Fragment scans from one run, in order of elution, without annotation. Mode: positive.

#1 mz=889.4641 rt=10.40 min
strong (>30%): 226.9519 158.9651
medium (5-30%): 887.6866 885.6971 886.7202 887.6205 323.2173
weak (<5%): 269.1396 309.1694 200.9549 617.5002 886.6262

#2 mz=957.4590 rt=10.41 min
strong (>30%): 226.9510 158.9641
medium (5-30%): 955.7440 955.6939 954.7454 294.9363 953.7354 954.7021
weak (<5%): 362.9122 227.9509 352.8944 699.5098 954.8167 617.3853 941.7410 687.4892 159.9616 158.9033 418.9355 252.8755 385.1181 407.2400

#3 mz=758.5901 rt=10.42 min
strong (>30%): 388.2797 756.6265
medium (5-30%): 405.2524 341.2052 226.9508 389.2675 389.2924 216.9242 406.2520 389.2404 373.2324 388.2088 342.1993 641.5222 390.2740 619.5117
weak (<5%): 501.3435 218.9224 756.4587 226.9176 158.9572 590.4966 591.4930 618.5200 726.5399 209.0798 247.2374 755.5091 162.0552 505.3221 689.5873

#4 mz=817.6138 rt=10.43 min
strong (>30%): 817.6134
medium (5-30%): 815.5925 226.9580 321.2375 561.3803 519.3301 158.9643 435.2708 615.5038 815.5257 617.5242 562.3902 561.3171 617.4554 229.1975 404.9132 267.1226
weak (<5%): 449.2802 269.1505 351.0064 533.4014 200.9402 616.4784 616.5150 814.5942 677.6208 312.0070 396.9263 509.2954 815.7121 366.2943 431.2784 263.0883 251.1201 203.1281 745.5636

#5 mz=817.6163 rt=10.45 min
strong (>30%): 817.6159
medium (5-30%): 226.9545 815.6192 321.2324 815.5514 270.9764 615.4825 225.1023 449.2841 267.1207 561.3741 519.3489 533.3751 158.9626 200.9572 269.0918 814.6727 109.1019 366.2938 135.0058 221.0442 322.2494 561.3127 814.6313 563.3894 562.3414 617.5119 348.2874 216.9165
weak (<5%): 321.1875 435.2412 336.8726 141.0890 197.0826 239.0900 371.1854

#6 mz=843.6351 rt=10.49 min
strong (>30%): 843.6326
medium (5-30%): 226.9532 547.4058 561.3694 559.3566 841.6786 319.2245 841.6031 225.1119 562.3716 641.5243 840.6659 643.5344 227.9616 158.9659 430.9145 587.3585 336.9241 317.2110 587.4827 643.4855 200.9461 268.9334 362.9298 404.9092 605.5193 587.4299 547.3366 267.1041 320.2274 176.0743 641.4842
weak (<5%): 447.0275 280.1115 200.8988 257.1300

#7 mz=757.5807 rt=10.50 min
strong (>30%): 388.2785 757.5779 226.9518
medium (5-30%): 209.0823 389.2603 405.2443 389.2915 618.5025 755.6121 373.2433 341.1671 341.2031 216.9200 619.5287 689.5592 406.2649 642.5085 225.1149 420.8801 503.3216 294.9332 617.5092 390.2740 535.4762 619.3878 200.9574 225.0525 475.3468 243.2053 135.1176 387.2407 392.2416 352.7762
weak (<5%): 253.1964 755.4138 201.9561

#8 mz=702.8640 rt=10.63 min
strong (>30%): 226.9505
medium (5-30%): 158.9651 362.9247 227.9549 294.9391
weak (<5%): 226.8790 430.9152 631.5266

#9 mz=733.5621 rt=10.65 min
strong (>30%): 226.9506 733.5605 211.0974
medium (5-30%): 158.9644 731.5527 200.9592 477.3149 523.4835 463.2961 343.2242 197.0836 506.3313 600.4988 363.2329 505.3238 155.0281 255.9806 111.1220 203.0600 603.3543 348.2970 505.2274 362.9305 362.8617 251.2341

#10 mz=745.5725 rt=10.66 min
strong (>30%): 200.9554 745.5709 226.9506
medium (5-30%): 270.9812 374.2641 743.5854 336.9308 404.9148 709.3921 158.9643 201.9601 135.0056 197.0768 195.0973 404.8776 375.2437 187.0332 313.1670 577.5311 310.9432 299.0937 467.3743 184.9896 158.9441 343.1839 199.0947 200.8949 615.5185 374.2301 352.9251 492.3349

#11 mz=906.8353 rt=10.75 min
strong (>30%): 226.9502 362.9294
medium (5-30%): 430.9122 158.9660 498.9107 294.9363 200.9538 227.9565 904.7086
weak (<5%): 498.8784 903.6743 364.9181 362.8630

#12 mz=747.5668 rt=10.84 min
strong (>30%): 747.5708 225.1091 200.9549
medium (5-30%): 745.5522 491.3315 745.5994 519.3707 270.9711 336.9234 226.9450 203.1336 469.3634 505.3516 709.3722 239.2411 211.0908 492.3372 619.5330 134.9968 226.1079 619.4933 378.2307 523.4650
weak (<5%): 221.1891 489.3606 343.2643 463.1509 537.4341 117.0490 443.3815 347.2084 497.3771 745.4803 109.0572 195.0620 744.5439

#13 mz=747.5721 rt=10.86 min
strong (>30%): 747.5748 225.1108 519.3668
medium (5-30%): 200.9505 491.3345 745.5681 336.9328 270.9767 505.3517 523.4565 226.9498 469.3549 497.3918 195.0672
weak (<5%): 523.5072 492.3348 524.4576 709.3561 599.4650 95.0898 577.5159 125.0967 559.4606 470.3670 493.2784 498.3795 377.2162 506.3541 203.1231 211.0929 744.5580 200.9203 203.0800 523.3779 95.0778 745.4503

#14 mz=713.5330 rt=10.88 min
strong (>30%): 645.5421 646.5370
medium (5-30%): 645.4554 647.5790 647.5278 645.3983 711.4080 301.1996 330.2531 244.9946
weak (<5%): 647.4598 170.9681 167.0631 457.2080

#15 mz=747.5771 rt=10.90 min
strong (>30%): 747.5767 225.1112
medium (5-30%): 491.3376 200.9526 519.3687 469.3519 270.9783 211.1004 745.5536 97.1055 211.2016 491.2786 336.9275 470.3384 135.0116 157.1271 523.4512 158.9638 270.9352 709.3765 492.3481 226.9498
weak (<5%): 745.5991 492.2912 505.3521 125.0941 492.3231 743.5842 520.3777 226.1129 524.4776 120.9918 483.3470 211.0680 134.9806 193.1958

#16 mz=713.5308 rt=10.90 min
strong (>30%): 645.5465 646.5476
medium (5-30%): 647.5502 226.9511 646.4749 304.9779 158.9723 158.9444
weak (<5%): 533.7456 362.9232 711.5597 509.4709

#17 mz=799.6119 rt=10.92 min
strong (>30%): 799.6053 226.9540
medium (5-30%): 225.1098 545.3794 733.5823 517.3521 158.9623 225.0783 226.1178 477.3270 597.4944 435.2574 671.5518 265.2599 134.0169 475.3276
weak (<5%): 287.1269 735.5967 498.8870 523.3455 433.2661 419.2467

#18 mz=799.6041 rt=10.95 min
strong (>30%): 799.6092 226.9496
medium (5-30%): 545.3754 225.1115 249.1123 797.5858 733.5574 518.3536 362.9247 158.9699 517.3459 109.1024 797.4080 226.1182 575.5073 519.3439 576.5214 225.0823 517.3010 497.3785 265.1317 430.3000 256.9682 107.0842 420.8838 294.9371
weak (<5%): 239.2106 265.2190 157.1170 461.3205

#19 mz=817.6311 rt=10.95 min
strong (>30%): 817.6332
medium (5-30%): 270.9773 226.9549 449.2872 815.6013 399.2478 748.5844 450.2840 747.5750 197.0770 562.3632 463.2608 561.3885 815.5348 281.1129 547.3564 747.5207 535.2969 276.9473 349.1799 389.1321 814.5801

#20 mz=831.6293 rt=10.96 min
strong (>30%): 831.6309 226.9538
medium (5-30%): 281.1383 575.3959 829.6236 158.9644 255.1266 829.6918 549.3705 576.3413 362.9089 216.9241 336.9326 200.9410 535.3526 828.6785 95.0852 420.8748 547.3752 514.9019 430.9116 354.8921 577.3768 404.9237 352.9072 508.3365 488.9604
weak (<5%): 217.9362 253.0669 273.0609 533.3012 197.0812 362.8757 576.3926 232.1214 548.3484

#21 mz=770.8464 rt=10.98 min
strong (>30%): 226.9523
medium (5-30%): 158.9675 362.9250 225.1119 430.9113
weak (<5%): 211.1008 517.3506 227.9526 519.3626 294.9332

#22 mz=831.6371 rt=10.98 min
strong (>30%): 831.6414 281.1335
medium (5-30%): 829.6320 575.3969 226.9487 255.1248 282.1371 576.3937 253.1057 829.5250 256.1208 519.3767 352.9003 294.9387 200.9557 283.1434 577.3967
weak (<5%): 759.6140 465.2739 457.3319 828.6554 158.9708 227.9187 285.9169 603.3555 189.0099 549.3182 313.2744 370.2499 573.4787 224.1286 659.4997 212.9852 217.0720 826.0179 466.2918

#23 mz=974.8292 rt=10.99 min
strong (>30%): 226.9540 362.9242 430.9143
medium (5-30%): 971.7822 294.9357 158.9652 498.9000 972.7858 972.7155 634.8674 970.7942 566.8592 566.8962 226.8810
weak (<5%): 971.7171 908.5965 971.5405 127.1100 431.9138 366.9963 296.1342 364.9252 367.2579 904.6890 295.9394 334.9529 136.1158 335.9649 198.9579 770.5389 901.7183

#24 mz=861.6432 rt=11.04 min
strong (>30%): 861.6390 311.1395
medium (5-30%): 859.6723 858.6727 859.6237 858.6087 605.3737 605.4054 857.6468 226.9575 859.5200 859.5766 605.3259 281.1234 857.5448 352.9123 313.2598 602.4003 858.1421
weak (<5%): 200.9560 201.9517 726.5253 253.1123 798.5564 577.4068

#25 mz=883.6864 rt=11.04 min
strong (>30%): 883.6900 881.6983 226.9499
medium (5-30%): 881.6509 200.9519 817.6138 311.1384 585.4666 404.9052 319.2282 270.9786 216.9153 615.4539 605.4091 615.5064 309.1912 613.4705 747.5698 336.8951 320.2133 406.9456 630.4310 575.5192 291.1902 197.0783 364.2021 495.8893 880.6528 881.4575 747.5135 472.9123 588.4818 577.4727

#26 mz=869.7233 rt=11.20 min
strong (>30%): 869.7263 226.9516
medium (5-30%): 867.6890 158.9650 315.1941 256.9607 867.6170 585.4550 613.4495 319.2158 293.1976 498.8764 294.9409 430.9324 323.2220 362.9135 322.1849 611.4277 614.5065 579.5340 587.4434 321.2418 571.4154 291.1976 323.1631 200.9367 614.4781 615.5055 541.3213 578.4608 635.8395 839.8248 549.4896 637.8703 800.5933 806.6740

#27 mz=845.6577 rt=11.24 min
strong (>30%): 843.6997 843.6494 845.6622
medium (5-30%): 842.6824 267.1230 293.1851 842.5924 293.2085 587.4593 841.6555 239.0890 226.9540 478.3165 588.4610 843.5068 200.9566 336.9315 573.4708 560.4347 588.4317 775.5942 321.2002 547.4672 561.3286 293.1346 630.4562 290.1779 281.1344 291.1924 294.2045 481.3886 268.9396 563.3605 282.0699 775.5312 275.1926

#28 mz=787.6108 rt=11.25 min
strong (>30%): 787.6044 225.1102 226.9512
medium (5-30%): 785.6000 419.2726 785.6367 243.9410 505.3535 211.0995 362.9317 533.3896 531.3494 784.6102 158.9653 176.0671 506.3559 387.2301 226.1113 384.2502
weak (<5%): 785.5233 369.2395 239.1224 244.0765 405.2563 418.2794 545.3785 483.3786 379.9009 421.2624 275.1664 311.9402 110.1011 717.6176 420.9628 126.1002 269.9785

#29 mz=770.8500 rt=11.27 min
strong (>30%): 226.9492
medium (5-30%): 341.2041 158.9650 405.2572 362.9239 294.9443 373.2321 406.2658
weak (<5%): 430.9183 633.5486 374.2110 342.2254

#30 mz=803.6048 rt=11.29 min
strong (>30%): 226.9518 803.6136 435.2651
medium (5-30%): 371.2121 801.5950 158.9712 270.9819 436.2737 421.2298 362.9247 800.6107 436.2509 403.2404 549.3757 463.3007 430.9089 341.2040 519.3365 158.9262 323.1963 137.0653 435.1661 255.1238 324.8976
weak (<5%): 498.8979 372.2093

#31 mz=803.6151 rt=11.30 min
strong (>30%): 803.6122 226.9521 435.2686 158.9665
medium (5-30%): 403.2462 436.2723 371.2112 294.9406 800.6143 801.6039 799.6022 362.9274 227.0898 255.1294 519.3590 734.5679 437.2641 436.2299 404.2340 270.9702
weak (<5%): 210.0169 340.1981 733.4351 685.5281 550.3537 175.0186 394.2722 543.2755 394.8817 549.3506 226.8926 258.9621

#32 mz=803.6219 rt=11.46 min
strong (>30%): 803.6190 435.2700 801.6296 226.9529
medium (5-30%): 403.2459 436.2670 225.1110 371.2195 362.9265 545.3809 158.9610 253.1371 437.2735 435.1781 339.1958 404.2291 547.4113 405.2545 519.3400
weak (<5%): 294.9276 135.0055 372.2311 270.9973 430.8893 577.4545 430.9268 227.9696 270.9755 404.2607 801.4560 226.8969 437.0830 125.0909 329.2427 633.5073

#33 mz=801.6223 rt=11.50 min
strong (>30%): 801.6240 435.2720 226.9504
medium (5-30%): 225.1114 519.3683 158.9646 545.3852 371.2067 403.2358 226.1128 436.2809
weak (<5%): 497.3812 546.4003 253.1196 253.1533 200.9574 362.9298 517.3541 599.4819 520.3745 577.4955 404.2543 403.1700 577.5391 547.3976 327.2232 498.9110 227.9512 125.0955 336.9246 95.0883 176.0580 799.5288 437.2681 422.8236 549.4654

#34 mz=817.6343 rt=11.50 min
strong (>30%): 817.6417 449.2820 226.9511 270.9785
medium (5-30%): 345.2087 158.9635 815.6135 385.2360 269.1361 362.9217 563.4073 815.5124 417.2449 451.2500 239.0930 535.3721 748.5789 243.9485 533.3094 533.3691 312.0431 418.2177 747.5468 109.1065 209.1159 264.8365 338.9660 531.3638 747.6069 591.3865 346.2139 450.2441 137.1197 197.0845 450.2784 814.6439

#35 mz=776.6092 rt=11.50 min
strong (>30%): 776.6110 225.1099 226.9543 519.3560 200.9511
medium (5-30%): 772.5684 203.1266 773.5965 520.3508 520.3795 517.3635 225.0694 521.3777 299.2047 552.5007 551.5007 437.2052 119.9996 239.2223 497.3661 158.9613 404.9268 134.9937 573.4712 774.6061 520.2874 336.9139 228.9370 522.5298

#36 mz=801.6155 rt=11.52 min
strong (>30%): 801.6157 226.9521
medium (5-30%): 225.1079 435.2646 158.9664 519.3481 403.2276 371.2136 436.2763 435.1945 519.3898 577.5110 545.3918 520.3629 372.2237 546.3585 253.1411 547.3749
weak (<5%): 430.9122 200.9463 799.5339 404.2541 392.8782 225.0602 599.5023 362.9217 523.4030 239.2293 270.9684 545.3422 323.1738 255.9808 211.0979 327.0052 226.0907 294.9477

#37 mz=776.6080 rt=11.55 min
strong (>30%): 776.6135 225.1098 519.3486 226.9471
medium (5-30%): 520.3714 158.9678 551.4985 774.5791 773.6203 107.9682 200.9559 533.3707 497.3890 135.0850 195.0588 216.9246 774.5010 467.3331 573.4948 211.1003 241.1349 520.3094 533.3146 772.6089 221.1197 295.9229 239.2495 406.2092 244.9632 492.3134 505.3293 525.3979 160.0368 228.9574 585.8864

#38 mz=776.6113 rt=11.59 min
strong (>30%): 776.6083 519.3661 225.1095
medium (5-30%): 520.3578 226.9510 551.5021 497.3770 203.1285 774.6255 498.3855 773.5865 125.0935 226.1069 158.9509 573.4785
weak (<5%): 123.1159 491.3354 773.6591 551.4563 204.1207 162.0482 521.3788 552.5049 774.5566 520.2844 574.5005 239.2382 505.3040 135.1234 175.0746 211.0934 519.2075 520.1688 574.4667 492.3193 498.3363

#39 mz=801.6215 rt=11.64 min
strong (>30%): 801.6199 225.1090
medium (5-30%): 519.3628 226.9511 545.3763 435.2723 520.3638 546.3841
weak (<5%): 577.5212 226.1136 225.0547 497.3707 578.5093 362.9140 599.4867 517.3498 203.1270 547.3701 371.2162 125.0965 523.4150 294.9423 121.0987 135.0781 435.2288 577.4482 216.9231 403.1984 403.2516 239.2335 799.4602 371.1739 227.1047 404.2329 256.9622 436.2642

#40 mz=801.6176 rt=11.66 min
strong (>30%): 801.6188 225.1091
medium (5-30%): 519.3651 226.9506 545.3781 520.3688 435.2722
weak (<5%): 577.5143 203.1263 497.3866 158.9668 546.3840 599.5049 226.1087 403.2410 547.3905 517.3478 125.0943 362.9159 430.9064 578.5218 200.9560 545.2685 520.3083 523.4101 498.3730 135.0014 523.3419 294.9380 497.3506 239.2183 265.2475 545.1891 136.0818 579.4775 799.6259

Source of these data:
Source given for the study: animalia
Instrument: maXis
Preparation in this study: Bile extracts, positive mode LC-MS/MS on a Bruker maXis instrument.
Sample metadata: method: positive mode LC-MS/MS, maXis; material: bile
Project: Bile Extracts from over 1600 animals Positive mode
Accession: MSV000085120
